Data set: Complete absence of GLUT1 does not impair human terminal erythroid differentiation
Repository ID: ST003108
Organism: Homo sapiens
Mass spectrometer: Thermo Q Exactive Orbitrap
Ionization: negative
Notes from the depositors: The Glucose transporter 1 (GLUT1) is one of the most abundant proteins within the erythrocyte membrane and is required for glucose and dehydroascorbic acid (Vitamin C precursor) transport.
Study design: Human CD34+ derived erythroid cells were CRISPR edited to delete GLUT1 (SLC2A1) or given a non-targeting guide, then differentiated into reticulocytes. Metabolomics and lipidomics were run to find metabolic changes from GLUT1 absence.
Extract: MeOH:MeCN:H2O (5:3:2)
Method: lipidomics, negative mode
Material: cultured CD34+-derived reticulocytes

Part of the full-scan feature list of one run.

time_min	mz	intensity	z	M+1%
0.63	311.1867	1.2e4	-	-
0.63	133.0509	1.0e4	-	-
0.64	295.1553	1.5e4	-	-
0.64	201.9037	3.6e4	-	-
0.64	202.1078	1.6e4	-	-
0.64	233.1043	1.2e4	-	-
0.64	167.0703	1.2e4	-	-
0.64	308.1615	1.1e4	-	-
0.64	215.1284	1.0e4	-	-
0.65	141.1903	1.6e4	-	-
0.65	893.1569	1.2e4	-	-
0.66	193.0863	1.8e4	-	-
0.66	132.9223	1.2e4	-	-
0.67	239.1284	1.2e4	-	-
0.67	252.0739	1.2e4	-	-
0.67	267.1715	1.4e4	-	-
0.67	206.1293	1.2e4	-	-
0.67	299.0263	1.2e4	-	-
0.68	268.9831	5.8e4	-	-
0.69	312.9731	2.2e4	-	-
0.69	325.1659	2.0e4	-	-
0.69	146.0237	1.4e4	-	-
0.69	132.0443	1.3e4	-	-
0.69	234.1578	1.0e4	-	-
0.70	165.0547	1.6e4	-	-
0.70	225.1104	9.1e4	-	-
0.70	213.9079	1.3e4	-	-
0.70	271.2280	1.1e4	-	-
0.71	251.1402	1.3e4	-	-
0.71	247.1702	9.7e4	-	-
0.71	1176.1798	1.2e4	-	-
0.72	186.1128	2.8e4	-	-
0.72	327.1815	2.6e4	-	-
0.72	206.9055	2.4e4	-	-
0.72	174.9332	1.7e4	-	-
0.72	201.9402	1.2e4	-	-
0.72	214.1443	1.1e4	-	-
0.72	213.1130	1.1e4	-	-
0.73	204.9034	5.5e4	-	-
0.73	875.1461	1.4e4	-	-
0.73	745.1408	1.3e4	-	-
0.73	182.9495	1.1e4	-	-
0.73	270.2520	1.0e4	-	-
0.74	248.1736	1.6e4	-	-
0.74	189.9788	1.4e4	-	-
0.74	249.1494	1.0e4	-	-
0.75	255.0792	9.7e4	1	15
0.75	252.1354	1.8e4	-	-
0.75	181.0862	9.1e3	-	-
0.76	238.1558	1.6e4	-	-
0.76	199.1082	1.6e4	-	-
0.76	201.0772	1.5e4	-	-
0.76	233.1043	1.4e4	-	-
0.76	167.1180	1.0e4	-	-
0.76	182.0927	3.2e4	-	-
0.76	189.1025	1.3e4	-	-
0.77	301.1210	2.5e4	-	-
0.77	240.0586	1.4e4	-	-
0.77	289.1669	1.4e4	-	-
0.77	239.1289	1.2e4	-	-
0.77	271.2280	1.1e4	-	-
0.78	189.0773	1.9e4	-	-
0.78	311.1502	1.4e4	-	-
0.78	594.1226	1.3e4	-	-
0.78	241.1087	1.3e4	-	-
0.78	153.0910	9.5e3	-	-
0.79	146.0712	3.1e4	-	-
0.79	164.0707	2.2e4	-	-
0.79	162.9389	1.5e4	-	-
0.79	192.8530	1.3e4	-	-
0.79	209.1541	1.3e4	-	-
0.79	280.1668	1.3e4	-	-
0.80	391.1740	2.6e4	-	-
0.80	196.0972	1.4e4	-	-
0.80	206.1293	1.4e4	-	-
0.80	218.1295	1.2e4	-	-
0.80	259.1202	1.1e4	-	-
0.80	141.0545	1.1e4	-	-
0.80	131.0353	2.2e4	-	-
0.80	331.1527	2.0e4	-	-
0.80	216.1137	1.5e4	-	-
0.80	187.0091	1.3e4	-	-
0.80	215.1284	1.2e4	-	-
0.80	1175.1791	1.2e4	-	-
0.80	156.0558	1.1e4	-	-
0.80	150.0743	1.1e4	-	-
0.80	165.0772	1.0e4	-	-
0.81	299.0265	1.2e4	-	-
0.81	176.9594	1.1e4	-	-
0.82	1115.2129	1.3e4	-	-
0.83	281.1759	3.9e4	-	-
0.84	149.0709	1.1e5	-	-
0.84	197.0925	5.1e4	-	-
0.84	153.0659	4.6e4	-	-
0.84	188.0822	3.9e4	-	-
0.84	210.1243	3.5e4	-	-
0.84	133.0395	2.6e4	-	-
0.84	145.0510	2.2e4	-	-
0.84	270.1461	2.0e4	-	-
0.84	219.1246	1.9e4	-	-
0.84	137.0345	1.8e4	-	-
0.84	237.1353	1.5e4	-	-
0.84	308.1620	1.2e4	-	-
0.84	375.1793	1.0e4	-	-
0.85	150.0662	1.5e5	-	-
0.85	143.0451	1.5e5	-	-
0.85	137.0709	1.4e5	-	-
0.85	153.1023	1.3e5	-	-
0.85	164.0819	1.2e5	1	9
0.85	127.0864	9.7e4	-	-
0.85	163.0867	7.0e4	-	-
0.85	209.1290	5.2e4	-	-
0.85	166.0976	5.0e4	-	-
0.85	132.0555	5.0e4	-	-
0.85	165.0660	4.7e4	-	-
0.85	236.1403	4.5e4	-	-
0.85	212.1036	4.2e4	-	-
0.85	222.1244	4.2e4	-	-
0.85	202.0980	4.1e4	-	-
0.85	172.0970	3.7e4	-	-
0.85	135.0552	3.4e4	-	-
0.85	134.0347	2.7e4	-	-
0.85	169.0609	2.2e4	-	-
0.85	157.0510	2.1e4	-	-
0.85	263.1515	2.0e4	-	-
0.85	138.0660	2.0e4	-	-
0.85	275.1515	2.0e4	-	-
0.85	156.0656	1.9e4	-	-
0.85	173.0923	1.6e4	-	-
0.85	224.1037	1.4e4	-	-
0.85	244.1200	1.4e4	-	-
0.85	145.0760	1.3e4	-	-
0.85	253.1555	1.3e4	-	-
0.85	207.1245	1.3e4	-	-
0.85	278.1512	1.2e4	-	-
0.85	184.1085	1.1e4	-	-
0.85	224.1287	1.0e4	-	-
0.85	217.1089	3.8e4	-	-
0.85	144.0556	2.0e4	-	-
0.85	243.1246	1.9e4	-	-
0.85	163.0612	1.4e4	-	-
0.85	134.0712	1.3e4	-	-
0.85	176.0920	1.3e4	-	-
0.86	211.8501	3.6e4	-	-
0.86	327.1814	3.1e4	-	-
0.86	171.0666	2.8e4	-	-
0.86	235.1198	2.1e4	-	-
0.86	271.1915	1.8e4	-	-
0.86	160.0870	1.0e4	-	-
0.87	182.8558	8.5e4	-	-
0.87	210.8483	6.8e4	-	-
0.87	214.8510	4.4e4	-	-
0.87	183.0767	2.3e4	-	-
0.87	213.8466	1.8e4	-	-
0.87	171.0767	1.7e4	-	-
0.87	297.1709	1.6e4	-	-
0.87	189.9788	1.2e4	-	-
0.87	238.1194	1.6e4	-	-
0.88	168.0769	2.2e4	-	-
0.88	263.1654	2.2e4	-	-
0.88	251.1650	2.1e4	-	-
0.88	179.1011	1.9e4	-	-
0.88	212.1401	1.3e4	-	-
0.88	271.9406	1.1e4	-	-
0.88	167.1180	1.1e4	-	-
0.88	128.0704	1.1e4	-	-
0.88	138.0742	1.1e4	-	-
0.89	255.1349	2.9e4	-	-
0.89	240.0584	1.3e4	-	-
0.89	160.0506	1.2e4	-	-
0.89	168.0017	1.1e4	-	-
0.89	295.1552	2.3e4	-	-
0.89	168.1133	2.3e4	-	-
0.89	193.0690	2.2e4	-	-
0.89	172.1050	1.4e4	-	-
0.90	209.8493	6.1e4	-	-
0.90	154.1056	1.3e4	-	-
0.90	158.0713	1.1e4	-	-
0.90	322.1772	1.0e4	-	-
0.90	187.0870	1.0e4	-	-
0.90	174.1127	2.0e4	-	-
0.90	167.1067	1.8e4	-	-
0.90	254.1510	1.2e4	-	-
0.90	259.1202	1.2e4	-	-
0.90	251.1515	1.0e4	-	-
0.91	209.1541	7.0e4	-	-
0.91	139.0865	4.9e4	-	-
0.91	213.1240	2.2e4	-	-
0.91	141.0215	1.7e4	-	-
0.91	221.1039	1.4e4	-	-
0.91	152.8856	1.2e4	-	-
0.91	241.1090	1.2e4	-	-
0.91	151.0696	1.1e4	-	-
0.91	201.9402	9.5e3	-	-
0.92	125.0708	6.8e4	-	-
0.92	266.1512	1.8e4	-	-
0.92	146.0812	1.7e4	-	-
0.92	216.8480	1.5e4	-	-
0.92	189.1025	1.2e4	-	-
0.92	277.1669	1.2e4	-	-
